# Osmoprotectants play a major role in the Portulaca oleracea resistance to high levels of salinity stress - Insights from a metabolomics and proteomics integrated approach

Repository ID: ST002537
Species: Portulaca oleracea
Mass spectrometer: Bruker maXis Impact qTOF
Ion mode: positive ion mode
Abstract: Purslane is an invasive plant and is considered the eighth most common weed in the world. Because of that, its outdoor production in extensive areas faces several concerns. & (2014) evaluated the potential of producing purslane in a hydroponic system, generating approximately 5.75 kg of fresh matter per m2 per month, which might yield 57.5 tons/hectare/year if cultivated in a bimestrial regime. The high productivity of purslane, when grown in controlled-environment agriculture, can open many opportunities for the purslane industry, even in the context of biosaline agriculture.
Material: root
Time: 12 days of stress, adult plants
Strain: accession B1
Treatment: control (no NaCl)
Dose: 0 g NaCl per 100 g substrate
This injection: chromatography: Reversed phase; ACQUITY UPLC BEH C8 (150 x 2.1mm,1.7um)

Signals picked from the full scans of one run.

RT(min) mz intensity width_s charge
17.11 91.5 8.5e3 2 -
17.11 149.0 8.3e3 3 -
17.11 89.5 7.3e3 3 -
17.11 127.0 7.0e3 3 -
17.11 136.0 6.5e3 3 -
17.11 128.0 4.5e3 2 -
17.11 85.0 3.6e3 3 -
17.11 172.0 3.4e3 4 -
17.11 112.5 3.3e3 2 -
17.11 290.9 2.9e3 2 -
17.11 93.0 2.8e3 3 -
17.11 157.0 2.7e3 3 -
17.11 88.0 2.9e5 3 -
17.11 100.5 1.1e5 2 1
17.11 90.5 2.0e4 2 -
17.11 117.0 2.0e4 3 -
17.11 139.0 1.8e4 3 -
17.11 112.0 1.8e4 2 -
17.11 80.0 1.7e4 3 -
17.11 134.0 1.7e4 3 1
17.11 115.0 1.2e4 4 -
17.11 97.5 1.0e4 3 -
17.11 96.0 8.2e3 2 -
17.11 120.0 6.0e3 3 -
17.11 171.0 5.8e3 3 -
17.11 125.0 5.7e3 3 -
17.11 110.0 5.3e3 9 -
17.11 108.0 4.3e3 3 -
17.11 143.0 3.7e3 10 -
17.11 76.0 3.7e3 3 -
17.11 106.5 3.6e3 3 -
17.11 85.0 3.4e3 3 -
17.11 126.0 2.9e3 2 -
17.11 120.0 2.9e3 3 -
17.11 307.9 2.7e3 2 -
17.11 81.0 2.6e3 3 -
17.11 79.5 2.3e3 2 -
17.12 96.5 1.1e4 2 -
17.12 87.5 1.0e4 2 -
17.12 183.0 9.0e3 6 -
17.12 140.0 8.2e3 4 -
17.12 105.0 7.9e3 2 -
17.12 85.0 4.6e3 2 -
17.12 154.0 4.1e3 5 -
17.12 78.5 3.6e3 2 -
17.12 77.5 3.2e3 2 -
17.12 104.0 3.0e3 3 -
17.12 161.0 3.0e3 2 -
17.12 86.5 1.2e4 3 -
17.12 201.0 1.1e4 6 -
17.12 132.0 8.0e3 2 -
17.12 116.5 2.8e3 2 -
17.12 179.0 2.4e3 3 -
17.12 197.0 2.4e3 5 -
17.12 107.5 2.4e3 2 -
17.13 141.0 1.2e4 6 -
17.13 173.0 5.7e3 2 -
17.13 145.0 4.2e3 5 -
17.13 155.0 1.1e4 5 -
17.13 126.0 4.0e3 5 -
17.13 218.0 3.5e3 6 -
17.13 202.0 3.2e3 7 -
17.13 147.0 2.7e3 5 -
17.14 156.0 3.7e3 5 -
17.15 78.0 1.9e4 13 -
17.15 83.0 4.3e3 12 -
17.15 200.0 2.4e3 11 -
17.15 116.0 1.1e4 2 -
17.16 107.5 3.6e3 20 -
17.18 96.5 3.9e3 17 -
17.18 94.0 2.5e3 23 -
17.18 95.0 4.1e3 14 -
17.18 158.0 2.3e3 23 -
17.19 87.0 1.3e5 20 -
17.19 96.0 5.9e4 23 -
17.19 160.0 2.2e4 5 -
17.19 159.0 1.2e4 7 -
17.20 132.0 1.4e4 6 -
17.20 183.0 5.6e3 10 -
17.20 114.0 2.3e4 21 -
17.20 177.0 2.5e3 17 -
17.21 87.5 9.3e3 17 -
17.21 86.0 8.9e3 17 -
17.21 98.5 5.2e4 20 -
17.21 107.0 9.3e3 4 -
17.22 264.9 5.0e3 8 -
17.22 116.0 4.2e3 4 -
17.22 104.5 3.2e3 28 -
17.23 142.0 4.3e4 26 -
17.23 129.0 4.0e3 32 -
17.23 287.9 3.3e3 8 -
17.23 132.0 1.5e4 17 -
17.23 219.0 4.1e3 7 -
17.23 276.9 3.0e3 6 -
17.25 160.0 2.4e4 19 -
17.25 159.0 1.2e4 1 -
17.25 201.0 9.0e3 19 -
17.25 295.9 2.7e3 12 -
17.25 246.9 3.5e3 8 -
17.25 200.0 2.4e3 14 -
17.26 107.0 8.8e3 4 -
17.26 305.9 4.6e3 8 -
17.26 172.0 3.1e3 5 -
17.26 338.0 2.5e3 8 -
17.26 159.0 1.2e4 5 -
17.26 177.0 9.3e3 33 -
17.26 276.9 3.3e3 2 -
17.27 95.5 6.1e3 28 -
17.27 176.0 2.9e3 17 -
17.27 164.0 2.4e3 37 -
17.28 90.9 4.7e3 22 -
17.28 204.0 3.1e3 8 -
17.29 178.0 4.7e3 26 -
17.29 167.0 2.5e3 3 -
17.29 149.0 2.5e3 7 -
17.30 149.9 7.3e3 3 -
17.30 173.0 5.2e3 4 -
17.30 175.0 2.7e3 3 -
17.30 131.9 1.1e4 4 -
17.30 133.9 4.7e3 3 -
17.31 204.0 3.1e3 8 -
17.32 174.0 2.5e3 15 -
17.33 131.0 4.6e3 27 -
17.33 107.0 6.6e3 16 -
17.35 220.0 7.2e3 30 -
17.35 186.0 1.9e4 32 -
17.35 241.9 3.6e3 6 -
17.36 218.0 1.2e4 12 -
17.36 259.9 3.9e3 4 -
17.37 159.0 1.2e4 24 -
17.37 205.0 5.5e3 36 -
17.38 218.0 1.3e4 21 -
17.39 203.0 1.6e4 37 -
17.39 118.1 7.3e3 5 -
17.39 238.0 5.2e3 40 -
17.40 135.9 4.5e3 23 -
17.41 196.0 2.5e3 37 -
17.41 236.0 7.7e3 35 -
17.42 98.0 3.0e3 5 -
17.43 172.0 3.3e3 4 -
17.44 295.9 2.7e3 20 -
17.46 276.9 2.4e3 26 -
17.47 204.0 3.1e3 5 -
17.47 276.9 2.4e3 26 -
17.48 201.0 8.4e3 5 -
17.49 172.0 2.8e3 12 -
17.49 98.0 2.8e3 6 -
17.53 204.0 3.5e3 9 -
17.54 305.9 2.4e3 17 -
17.55 183.0 2.7e3 10 -
17.57 201.0 6.6e3 1 -
17.60 84.1 7.6e3 69 -
17.62 132.0 6.6e3 3 -
17.64 98.0 2.5e3 6 -
17.65 132.0 6.7e3 1 -
17.69 132.0 6.8e3 13 -
17.80 102.1 2.6e3 58 -
